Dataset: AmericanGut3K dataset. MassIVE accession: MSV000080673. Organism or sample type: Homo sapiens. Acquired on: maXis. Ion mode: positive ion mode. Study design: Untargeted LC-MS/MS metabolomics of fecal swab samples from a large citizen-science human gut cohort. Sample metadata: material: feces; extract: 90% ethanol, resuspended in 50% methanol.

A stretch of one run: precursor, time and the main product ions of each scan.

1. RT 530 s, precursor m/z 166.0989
98.0955 3%
124.0855 99%
126.0944 2%
136.0715 2%
141.1001 4%
166.0956 100%

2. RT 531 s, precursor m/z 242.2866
85.1009 11%
96.0424 4%
108.0832 5%
183.1223 3%
206.1955 5%
225.1174 5%
238.1795 3%
242.2826 100%

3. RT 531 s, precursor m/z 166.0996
84.0448 1%
85.0376 1%
97.0675 2%
121.0621 1%
124.0258 1%
124.0852 44%
126.0916 1%
138.0936 2%
139.0907 2%
148.0876 6%
149.0800 2%
166.0970 100%

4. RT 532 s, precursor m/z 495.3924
93.0709 4%
98.9825 100%
116.9938 4%
125.0874 4%
169.2018 7%
180.9190 4%
196.0991 4%
267.1743 11%
269.1780 4%
315.2234 5%
323.3002 5%
377.2378 4%
435.3613 26%
457.3416 15%
458.3467 4%
475.3981 6%
492.8527 5%
493.1729 4%

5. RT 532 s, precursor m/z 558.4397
81.0304 6%
84.0428 5%
99.1208 6%
117.0894 12%
124.0853 100%
126.0635 7%
127.0666 11%
137.1361 12%
149.0523 5%
175.1276 10%
176.7811 9%
233.1813 5%
279.2295 23%
292.2276 6%
299.1450 5%
541.2723 7%
555.4237 5%
556.3920 5%

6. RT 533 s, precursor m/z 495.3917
98.9585 5%
98.9839 100%
100.9919 4%
137.0954 4%
237.0845 3%
267.1694 19%
268.1776 5%
284.8069 4%
289.1343 4%
290.8322 3%
300.1837 3%
308.9973 3%
397.8011 5%
435.3546 18%
436.3668 12%
457.3383 13%
492.5175 4%
493.5504 4%

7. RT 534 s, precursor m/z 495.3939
98.9823 100%
100.9851 6%
113.1325 4%
116.9954 14%
119.0805 5%
162.9038 4%
168.0380 5%
177.1076 6%
253.0824 5%
267.1697 28%
268.1715 4%
284.8105 12%
285.1819 7%
325.8459 4%
435.3554 33%
436.3667 7%
457.3335 15%
493.5440 17%

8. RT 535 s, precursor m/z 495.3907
98.9829 100%
116.9930 2%
147.1172 2%
175.0971 2%
267.1685 17%
268.1754 3%
289.1487 3%
374.1510 3%
435.3571 20%
436.3585 8%
453.3270 2%
457.3469 12%
492.5572 2%
493.5297 2%

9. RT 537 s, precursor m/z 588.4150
81.0293 56%
109.0888 45%
115.0732 84%
117.0890 84%
158.1508 50%
197.1324 55%
215.1399 94%
244.1557 100%
247.8200 56%
248.1615 50%
310.3012 55%
314.2049 47%
435.3620 45%
563.3826 47%
583.0746 59%
585.4882 48%
586.4221 50%
586.4704 66%

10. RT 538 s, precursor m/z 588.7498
81.0296 57%
186.1232 52%
198.1251 67%
215.1420 55%
228.9249 47%
248.9816 53%
287.6963 57%
289.1488 47%
309.0934 77%
313.1998 48%
344.1624 50%
344.7435 53%
371.2395 50%
473.3718 52%
489.3071 55%
559.0228 62%
567.4722 48%
567.5416 100%

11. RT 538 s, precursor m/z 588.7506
81.0291 61%
97.0686 35%
117.0900 100%
147.1198 29%
152.0777 27%
154.0858 32%
154.1211 27%
203.1759 30%
244.1649 27%
247.8323 30%
254.0592 29%
347.7758 28%
376.2594 30%
421.2378 38%
467.2842 26%
516.6289 27%
533.2719 27%
586.0459 29%

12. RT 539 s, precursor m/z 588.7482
131.1051 58%
154.1232 51%
157.0999 64%
233.1866 91%
243.9578 60%
273.1845 53%
299.0667 53%
302.7123 64%
306.2025 66%
311.0349 51%
318.9915 51%
331.2347 55%
400.2527 68%
451.3107 58%
496.8264 51%
544.5792 64%
568.7381 72%
586.0446 100%

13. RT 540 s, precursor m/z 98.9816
80.9716 8%
83.0752 4%
98.9828 100%

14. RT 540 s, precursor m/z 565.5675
117.0889 33%
146.1143 7%
148.0848 7%
175.1361 12%
181.1666 8%
279.2314 19%
280.2332 9%
281.2957 26%
282.2777 100%
283.2837 14%
299.3038 6%
309.3272 16%
310.3105 94%
311.3151 15%
327.3354 6%
520.6713 6%
563.3769 10%
565.5683 84%

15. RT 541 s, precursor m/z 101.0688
85.0234 5%
101.0702 100%

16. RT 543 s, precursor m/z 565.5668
113.1330 2%
117.0893 3%
132.0989 5%
137.1050 3%
175.1286 3%
281.2935 15%
282.2792 41%
283.2838 13%
299.3045 14%
300.3005 3%
309.3286 18%
310.3089 49%
311.3159 13%
327.3389 9%
547.5031 2%
562.3203 2%
563.3718 6%
565.5679 100%

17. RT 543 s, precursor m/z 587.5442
125.0841 6%
152.0834 14%
233.1746 9%
243.1586 7%
266.8383 8%
267.1678 10%
296.1972 6%
302.7090 6%
326.1023 6%
417.3353 7%
448.3019 7%
457.3469 11%
514.2610 7%
531.2490 10%
584.2943 7%
585.4451 13%
585.4826 11%
587.5496 100%

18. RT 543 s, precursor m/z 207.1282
83.0566 28%
124.0863 49%
127.9805 44%
150.0656 47%
150.0897 30%
164.1181 35%
165.0883 27%
165.1104 100%
166.0938 49%
166.1173 26%
167.1030 46%
181.0936 33%
190.0583 22%

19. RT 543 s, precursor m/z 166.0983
83.0585 6%
84.0420 6%
120.0776 3%
121.0742 2%
123.0930 3%
124.0866 77%
125.0721 6%
148.0830 7%
149.0810 3%
166.0963 100%

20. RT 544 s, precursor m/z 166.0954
83.0573 2%
84.0452 2%
108.0808 1%
110.0607 1%
122.0722 1%
123.0935 2%
124.0862 51%
125.0828 5%
148.0847 4%
150.0719 1%
150.0858 1%
151.0041 1%
164.1272 2%
166.0964 100%

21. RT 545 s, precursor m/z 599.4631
87.0364 7%
117.0920 8%
125.0772 8%
136.0382 7%
166.0951 18%
167.1074 7%
168.0348 7%
186.1219 8%
194.9940 8%
203.1078 7%
223.2115 7%
296.1523 7%
303.0751 11%
317.2076 37%
318.2073 14%
597.4453 17%
597.5349 14%
599.4653 100%

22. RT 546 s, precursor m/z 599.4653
81.0298 14%
103.0725 10%
117.0844 16%
124.0829 20%
151.0093 11%
166.0941 30%
175.1309 14%
190.9030 14%
215.1507 10%
233.1704 12%
244.1540 13%
273.1869 16%
317.2112 32%
331.2264 11%
596.8818 10%
597.4394 18%
597.5106 31%
599.4686 100%

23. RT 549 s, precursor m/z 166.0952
83.0594 3%
84.0545 2%
88.0743 2%
110.0555 1%
122.0828 2%
123.0774 2%
124.0863 57%
125.0844 4%
127.0480 2%
148.0880 6%
149.0809 2%
149.1107 1%
163.1756 2%
166.0969 100%

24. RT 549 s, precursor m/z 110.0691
86.9996 5%
99.5119 8%
110.0699 100%

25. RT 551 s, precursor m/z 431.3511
85.1001 5%
89.0588 4%
90.9772 3%
98.9832 100%
137.0640 4%
158.0728 4%
165.0908 5%
167.0443 6%
167.0710 13%
175.0714 3%
179.0700 4%
207.1005 4%
267.1674 6%
315.2427 5%
349.3908 4%
404.2586 3%
429.3017 15%
431.3542 59%

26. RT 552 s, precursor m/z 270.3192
87.0790 83%
140.9674 57%
148.0851 63%
150.0702 83%
155.0804 57%
177.0760 69%
188.1286 60%
230.1413 74%
231.1289 100%
232.1230 69%
233.0254 49%
254.1379 51%
268.1634 46%

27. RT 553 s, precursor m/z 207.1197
83.0584 19%
113.1044 5%
124.0819 13%
125.0684 10%
148.0483 4%
148.0870 36%
149.0535 5%
150.0655 14%
163.1217 10%
165.1128 74%
166.0926 27%
191.0986 5%
207.1211 100%

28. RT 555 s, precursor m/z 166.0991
84.0408 2%
98.1354 3%
107.0552 2%
123.0771 2%
123.0956 2%
124.0855 82%
125.0751 8%
126.0526 5%
148.0891 7%
149.0899 4%
151.0491 2%
166.0954 100%

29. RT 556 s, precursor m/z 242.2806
107.9508 4%
158.0852 7%
168.0775 3%
240.1172 4%
242.2836 100%

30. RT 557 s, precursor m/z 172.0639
102.0594 4%
115.0578 4%
129.8888 5%
130.0244 5%
130.0612 100%

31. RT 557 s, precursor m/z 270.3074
85.1022 100%
148.0857 87%
230.1356 66%
253.1787 63%

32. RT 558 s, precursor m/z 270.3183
82.1149 5%
97.0985 4%
102.0610 7%
125.0591 5%
148.0867 5%
168.1464 5%
172.1002 6%
182.0921 4%
230.0869 6%
230.1398 4%
240.1494 4%
252.2004 6%
254.1452 3%
270.3152 100%

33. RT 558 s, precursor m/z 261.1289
90.9721 6%
152.1161 6%
161.0926 6%
176.0761 6%
179.0517 4%
179.1205 8%
231.1421 4%
261.1292 100%

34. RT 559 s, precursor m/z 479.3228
98.9829 100%
124.9341 18%
214.2105 5%
254.0580 6%
267.1733 10%
268.1601 5%
311.1072 7%
311.1358 13%
312.1371 7%
337.1487 10%
414.1886 7%
431.3668 9%
435.3488 7%
436.3698 8%
461.0639 5%
477.1690 7%
477.4486 7%
479.3201 73%

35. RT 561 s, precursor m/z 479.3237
98.9846 64%
116.9965 12%
124.9370 11%
148.9312 7%
152.0046 14%
168.0414 7%
267.1764 7%
268.1764 8%
269.1359 8%
308.9597 10%
311.1364 12%
315.2879 7%
417.0473 7%
435.3595 25%
436.3501 9%
463.0098 8%
477.3134 12%
479.3247 100%

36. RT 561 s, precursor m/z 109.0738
108.0546 26%
108.0794 9%
109.0752 100%

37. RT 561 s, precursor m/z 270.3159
85.1000 9%
131.9659 4%
141.0647 7%
148.0861 6%
156.0910 4%
188.0866 3%
211.0969 5%
226.2531 4%
230.1096 4%
230.1396 11%
251.2000 4%
252.1458 3%
270.3175 100%

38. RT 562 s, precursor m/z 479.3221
98.9823 63%
193.0915 5%
227.2000 6%
237.2172 7%
240.2159 6%
258.2172 5%
266.1103 5%
267.1288 6%
267.1668 10%
268.1908 10%
312.9253 5%
363.0670 5%
419.2336 7%
419.2720 6%
431.3513 6%
436.3523 7%
464.4817 5%
479.3218 100%

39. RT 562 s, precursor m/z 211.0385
128.0662 5%
137.0807 6%
150.0665 15%
151.0672 6%
151.0883 7%
151.1039 6%
151.9885 8%
152.0072 21%
155.1053 4%
166.1168 5%
168.0542 6%
168.0778 100%
194.0472 5%
211.0405 4%

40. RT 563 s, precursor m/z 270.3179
116.0283 5%
156.0083 7%
162.0959 4%
188.1188 6%
189.1097 8%
189.1414 4%
195.1715 5%
211.0493 8%
225.1081 6%
230.1400 10%
231.1406 4%
252.1638 7%
268.2032 7%
270.3149 100%

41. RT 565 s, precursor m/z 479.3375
80.9731 7%
98.9829 100%
99.1164 8%
117.0553 7%
124.9387 12%
140.9035 8%
171.1359 7%
175.0743 8%
242.9187 5%
267.1205 6%
311.1429 20%
387.2398 13%
403.7417 5%
431.3543 5%
435.3663 11%
436.3697 18%
452.3640 7%
477.3257 7%

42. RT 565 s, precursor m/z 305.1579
96.9243 3%
107.9637 3%
121.0759 4%
137.1324 4%
170.0313 4%
190.0146 3%
212.2407 4%
213.2412 3%
246.0697 3%
249.1295 4%
258.1288 3%
280.8408 3%
303.0970 4%
303.1464 3%
305.1555 100%

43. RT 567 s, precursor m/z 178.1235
91.0549 4%
116.0711 4%
118.9385 3%
119.0507 16%
120.0826 4%
122.0747 3%
136.0744 4%
136.0988 6%
155.9734 4%
159.9718 5%
161.1054 4%
178.1214 100%

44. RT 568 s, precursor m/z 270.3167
85.0992 3%
122.0720 4%
144.0467 5%
162.1311 4%
197.0742 3%
202.1326 2%
212.0333 3%
225.0716 2%
227.1176 2%
230.1355 13%
268.2594 6%
270.3151 100%

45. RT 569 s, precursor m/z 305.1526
91.0512 11%
163.0908 6%
191.0166 4%
212.2311 8%
233.0807 6%
252.7384 6%
263.1269 6%
303.1389 4%
305.1556 100%

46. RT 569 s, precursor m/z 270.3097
85.1012 100%
86.1049 42%
101.0684 42%
111.1167 33%
147.0920 36%
148.0822 64%
171.0918 33%
211.0384 39%
213.1145 25%
230.1288 33%
231.1447 49%
249.2428 39%
254.1234 31%
254.2420 28%
257.1177 27%

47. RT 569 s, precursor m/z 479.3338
83.0830 15%
98.9827 100%
100.9874 13%
101.0725 11%
124.9374 41%
138.0675 18%
140.0738 21%
203.1250 12%
219.1274 14%
239.1522 14%
240.8316 13%
243.2396 12%
267.1735 30%
270.3130 16%
299.0719 11%
311.1377 24%
433.0629 11%
459.3359 13%

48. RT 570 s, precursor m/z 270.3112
85.0952 29%
85.9486 60%
86.1038 48%
95.0836 32%
148.0821 42%
149.0702 35%
167.1534 47%
172.0555 26%
201.9810 56%
204.1195 31%
211.0443 100%
212.0401 31%
213.1080 42%
213.1436 37%
230.1385 76%
236.9648 32%
253.0963 50%
268.2627 53%

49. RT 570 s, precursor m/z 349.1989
113.1216 40%
133.0848 100%
147.9832 44%
171.0604 42%
171.0823 36%
172.0477 53%
181.0448 44%
212.8613 67%
306.9654 53%
347.1699 80%
347.2448 67%

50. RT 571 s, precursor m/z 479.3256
98.9822 25%
124.9335 7%
133.0867 4%
151.0089 4%
168.0323 4%
169.0394 4%
192.0707 5%
221.1402 5%
225.9930 5%
239.1405 5%
267.1675 4%
283.1796 6%
343.1951 4%
419.1932 4%
421.2368 4%
435.3457 7%
437.3441 4%
479.3240 100%

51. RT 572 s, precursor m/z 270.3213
80.9446 32%
114.0964 39%
151.0137 31%
189.1161 27%
214.1305 84%
230.1387 100%
232.1468 37%
234.2572 26%
257.1163 31%
268.1603 47%

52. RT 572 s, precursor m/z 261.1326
90.9751 12%
147.0789 3%
158.9652 3%
159.0905 4%
259.1097 4%
261.1301 100%

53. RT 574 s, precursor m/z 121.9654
121.1044 42%
121.9584 69%
122.0724 100%
122.0901 53%

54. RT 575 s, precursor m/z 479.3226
98.9810 30%
116.9953 5%
121.1066 4%
124.9351 11%
155.0702 6%
158.9641 7%
223.0670 3%
252.0507 4%
267.1722 4%
291.1768 4%
292.2199 4%
309.1041 3%
381.9746 4%
415.2337 3%
419.2206 3%
435.3546 8%
450.3932 4%
479.3258 100%

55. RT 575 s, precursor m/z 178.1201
109.0784 11%
119.0479 13%
120.0536 18%
121.9729 4%
134.0618 8%
136.0752 7%
137.0969 9%
149.0777 4%
151.1194 6%
161.1088 5%
169.1569 10%
178.1222 100%

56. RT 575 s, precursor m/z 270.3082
101.0700 49%
140.9968 46%
200.8589 34%
203.0043 27%
211.0282 29%
214.0978 54%
225.1137 31%
230.1421 100%
231.1191 66%

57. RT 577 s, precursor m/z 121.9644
79.0539 25%
105.0689 36%
121.9625 100%

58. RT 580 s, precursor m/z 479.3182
85.0973 4%
98.9855 14%
116.9929 3%
120.9391 3%
124.9352 12%
195.9628 5%
242.2128 4%
248.8784 3%
267.1528 3%
270.9540 4%
311.0091 3%
336.1097 4%
434.1641 4%
436.3674 5%
461.2715 3%
476.2938 5%
477.2340 4%
479.3195 100%

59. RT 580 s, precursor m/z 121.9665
121.9635 100%
122.0689 73%
122.0971 21%

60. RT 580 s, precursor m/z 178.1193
119.0478 30%
122.0685 4%
132.1009 5%
136.0830 7%
138.1281 5%
162.0982 6%
178.1210 100%

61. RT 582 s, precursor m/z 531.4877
101.0725 4%
104.0116 4%
141.0663 2%
184.8918 3%
190.9027 3%
191.0127 3%
192.9421 2%
198.9784 3%
226.9529 9%
245.1255 3%
276.0521 3%
339.0074 3%
441.7180 3%
528.5677 3%
529.3408 5%
529.3713 6%
529.5231 6%
531.4877 100%

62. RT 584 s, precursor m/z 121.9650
106.0647 39%
108.9450 33%
121.9660 100%

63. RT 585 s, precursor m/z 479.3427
98.9812 100%
100.1195 72%
140.0654 62%
166.0561 43%
169.0347 41%
185.1376 43%
207.9645 36%
223.0991 74%
244.0963 53%
263.9765 36%
267.1700 71%
311.1219 38%
334.2199 43%
338.3444 53%
432.3478 83%
436.3661 38%
459.7800 45%
465.3429 57%

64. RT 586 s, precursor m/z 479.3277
98.9833 13%
116.9930 2%
142.8820 2%
142.9495 3%
148.0487 3%
175.0354 2%
208.0602 2%
241.1579 2%
301.1404 3%
308.9558 2%
318.0746 3%
351.2100 2%
355.1512 2%
364.1860 2%
436.3754 2%
439.0001 2%
477.2116 2%
479.3246 100%

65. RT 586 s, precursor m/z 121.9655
107.0617 20%
121.9634 100%

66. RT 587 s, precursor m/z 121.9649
103.9515 22%
121.9660 100%

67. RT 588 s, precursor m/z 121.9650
82.0630 15%
121.9657 100%

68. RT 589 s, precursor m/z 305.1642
80.9444 29%
87.9726 22%
91.0540 100%
164.1091 49%
168.0428 95%
171.9954 19%
190.0200 47%
196.0878 20%
206.1514 32%
212.2361 57%
225.0608 27%
258.0595 19%
303.2912 23%
303.3285 43%

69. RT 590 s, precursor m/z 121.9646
119.0582 22%
121.9659 100%

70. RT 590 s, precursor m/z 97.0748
96.0540 6%
96.0857 4%
97.0749 100%

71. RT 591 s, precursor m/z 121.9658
105.0693 19%
121.9660 100%

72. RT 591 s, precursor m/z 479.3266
96.9247 3%
98.9811 7%
101.0705 3%
116.9942 4%
124.9371 12%
137.1343 3%
163.0063 3%
191.0169 3%
226.9580 4%
242.2627 4%
242.8401 3%
271.1552 3%
298.9706 3%
311.1355 17%
341.2104 3%
355.8541 3%
445.3623 3%
479.3238 100%

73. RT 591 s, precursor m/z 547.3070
104.0070 6%
128.9475 6%
140.0712 8%
140.9699 6%
217.0801 13%
241.9606 6%
274.0884 7%
311.1253 9%
374.9272 7%
378.9987 9%
415.0143 6%
433.9784 6%
479.3227 100%
479.9698 8%
480.3182 26%
545.3616 31%
545.4108 19%
547.3125 24%

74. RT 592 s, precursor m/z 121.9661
82.0506 16%
121.9653 100%
